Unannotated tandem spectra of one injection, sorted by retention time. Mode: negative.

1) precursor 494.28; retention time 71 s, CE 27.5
463.97:100 276.11:80 455.05:74 434.31:70 161.04:53 413.13:41 485.25:24 370.04:23 450.19:22 221.10:22 244.02:21 449.13:17 277.26:15 258.14:14 389.29:14 422.23:12 326.05:12 245.23:11 346.27:10 435.23:10 372.05:10 185.11:10 142.93:9 476.23:9 397.16:9 405.13:9 216.00:8 196.39:6 455.98:6 309.31:4 430.87:4 443.11:4 214.95:3 406.75:3 361.15:2

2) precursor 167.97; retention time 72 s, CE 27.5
124.03:100 147.91:68 168.03:2

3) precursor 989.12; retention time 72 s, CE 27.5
827.17:100 665.17:89 485.30:52 749.07:32 911.11:30 604.99:26 502.98:14 707.29:11 929.01:11 766.92:10 869.22:10 383.22:8 545.19:6 664.52:6 574.76:4 647.14:3 442.92:2 340.84:2 586.85:2 971.22:2

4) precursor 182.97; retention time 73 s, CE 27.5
164.88:100 139.10:2

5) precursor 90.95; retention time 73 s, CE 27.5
90.98:100 70.99:10 88.98:6 58.97:5

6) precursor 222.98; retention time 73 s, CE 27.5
206.11:100 205.14:35

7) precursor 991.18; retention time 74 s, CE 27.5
828.10:100 666.09:83 665.05:44 912.27:38 827.16:36 485.15:34 486.15:30 750.18:27 930.03:24 606.03:19 911.52:14 870.28:13 768.08:12 502.99:12 604.99:12 504.22:11 749.04:9 708.20:7 767.03:5 383.17:4 707.24:4 546.27:3 442.88:3 869.25:3 384.12:3 829.10:3 545.34:3 587.91:3 586.92:2 647.26:2 648.34:2

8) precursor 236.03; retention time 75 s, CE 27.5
191.98:100 148.00:66 190.94:61 174.01:15 220.21:3 193.07:2

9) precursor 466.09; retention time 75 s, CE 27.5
222.96:100 206.06:25 188.05:5 162.10:5 205.04:4

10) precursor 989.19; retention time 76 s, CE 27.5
827.08:100 665.12:89 485.14:54 911.05:33 749.10:30 605.11:29 664.51:18 502.96:12 869.31:10 929.01:10 545.21:10 707.32:8 766.90:7 383.18:6 647.19:6 574.76:6 604.48:4 587.12:3 341.11:2

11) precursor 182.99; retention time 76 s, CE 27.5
164.95:100 139.01:3

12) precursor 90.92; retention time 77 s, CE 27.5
90.91:100 70.92:9 58.99:7 88.97:4

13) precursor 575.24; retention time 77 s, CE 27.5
536.27:100 544.98:89 515.80:49 434.25:40 515.17:30 494.03:20 185.04:17 221.26:15 429.52:9 557.20:8 344.35:8 336.00:5 566.33:4 443.30:4 514.33:4 425.46:4 531.01:4 416.37:3 558.41:2

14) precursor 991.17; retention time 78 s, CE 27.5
828.13:100 666.02:96 665.07:63 827.22:58 912.16:55 749.98:33 605.96:20 972.24:20 503.10:20 749.05:18 504.07:17 911.31:17 604.91:15 708.29:13 768.03:13 930.02:12 767.18:11 546.37:9 545.23:9 707.25:9 971.40:8 576.05:7 829.26:6 574.90:6 870.38:5 913.19:5 667.00:4 648.33:4 485.20:4 750.98:4 341.00:3 954.35:3 647.38:3 586.98:3 869.31:2 486.16:2

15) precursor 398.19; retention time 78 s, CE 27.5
217.97:100 219.07:12 174.98:6

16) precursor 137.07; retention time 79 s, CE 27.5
136.95:100 94.02:4 114.55:1

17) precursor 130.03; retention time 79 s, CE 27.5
130.13:100

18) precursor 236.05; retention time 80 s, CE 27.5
192.12:100

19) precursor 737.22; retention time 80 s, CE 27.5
656.11:100 698.19:95 707.20:84 677.33:72 596.27:18 575.11:17 617.20:16 626.01:15 545.18:5 717.25:3 657.34:3 627.45:2

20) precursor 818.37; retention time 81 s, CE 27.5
737.14:100 779.21:76 758.43:63 788.15:55 677.37:34 656.15:29 707.35:15 698.28:14 617.30:8 626.11:4 485.01:4 738.35:3 697.57:3

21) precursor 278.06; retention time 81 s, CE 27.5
188.02:100 230.13:51 116.00:14 218.10:13 259.96:11 160.88:10 101.11:7 158.16:6 200.14:4

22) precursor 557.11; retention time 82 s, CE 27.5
277.98:100 188.18:14 230.13:5

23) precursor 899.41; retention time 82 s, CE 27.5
860.32:100 818.15:83 839.49:70 737.30:54 869.22:42 779.15:27 758.38:18 818.87:16 698.24:10 647.23:9 788.40:8 779.77:7 827.15:6 759.00:6 707.53:5 809.34:4 485.25:3 821.57:3 665.05:3 870.05:2

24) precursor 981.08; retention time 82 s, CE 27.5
899.46:100 941.59:49 818.56:49 920.64:48 950.43:21 839.68:17 860.45:13 869.53:12 900.22:12 779.64:10 921.38:8 728.61:7 951.14:7 647.16:4 809.24:3 861.41:3 827.61:3 942.35:3 758.34:3 485.22:2 737.32:2 826.67:2 787.86:2 890.61:2

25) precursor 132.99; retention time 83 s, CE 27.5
133.14:100

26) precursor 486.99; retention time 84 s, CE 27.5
243.04:100 200.08:3

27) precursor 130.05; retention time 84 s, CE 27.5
129.97:100

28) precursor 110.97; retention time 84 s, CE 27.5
110.88:100

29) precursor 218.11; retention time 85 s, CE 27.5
87.88:100 146.07:7

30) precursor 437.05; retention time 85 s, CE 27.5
218.20:100

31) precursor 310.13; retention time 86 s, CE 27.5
219.91:100 262.02:53 148.00:9 249.98:8 292.11:6 161.05:4 232.14:2 189.95:2

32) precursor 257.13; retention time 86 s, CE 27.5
124.93:100

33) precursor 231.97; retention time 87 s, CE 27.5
151.97:100 153.06:8 151.17:6 80.92:5 79.86:4

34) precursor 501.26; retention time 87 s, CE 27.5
483.14:100 465.24:31 484.24:22 471.21:21 439.18:15 421.20:13 427.20:7 466.23:6 409.20:5 391.28:4 453.19:4 472.32:4 447.14:3 283.22:3 440.24:3 422.22:3 379.24:3 435.23:2

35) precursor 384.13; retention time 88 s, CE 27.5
134.85:100 248.00:70 254.10:27 188.05:25 176.03:15 129.00:8 135.98:5 282.85:4 249.03:3 255.03:3 338.98:3

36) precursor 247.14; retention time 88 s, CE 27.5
117.98:100 127.90:56

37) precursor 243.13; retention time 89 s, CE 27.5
198.01:100 201.16:14 179.97:7 200.07:4 199.07:4 156.05:3 226.18:3

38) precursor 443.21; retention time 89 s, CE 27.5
401.21:100 326.13:89 399.15:63 381.17:49 425.17:26 357.20:25 402.27:24 400.38:19 327.19:14 355.16:13 382.16:11 339.22:9 340.27:8 383.17:8 426.23:5 282.18:5 314.15:5 358.21:4 356.41:3 284.09:3 384.21:2

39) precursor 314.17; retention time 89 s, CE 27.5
151.96:100

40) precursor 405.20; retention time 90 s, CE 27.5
225.01:100 183.01:63 221.00:47 333.35:40 327.96:30 361.44:28 342.28:23 345.11:22 386.92:21 293.13:17 362.18:16 285.01:14 368.51:14 354.34:13 388.39:13 303.09:13 290.32:13 249.82:13 386.03:12 280.64:11 318.10:11 275.15:10 378.27:10 171.13:9 206.17:8 357.99:8 207.13:8 317.31:8 164.93:6 329.19:6 306.37:6 357.27:5 312.29:5 160.94:5 280.02:5 360.34:5

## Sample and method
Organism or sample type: Rattus norvegicus
Mass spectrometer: Thermo Q Exactive Orbitrap
Material: brain tissue
Method: negative mode, reversed phase C18-PFP
Run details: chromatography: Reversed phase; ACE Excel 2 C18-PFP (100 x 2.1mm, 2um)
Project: Cocaine administration and withdrawal
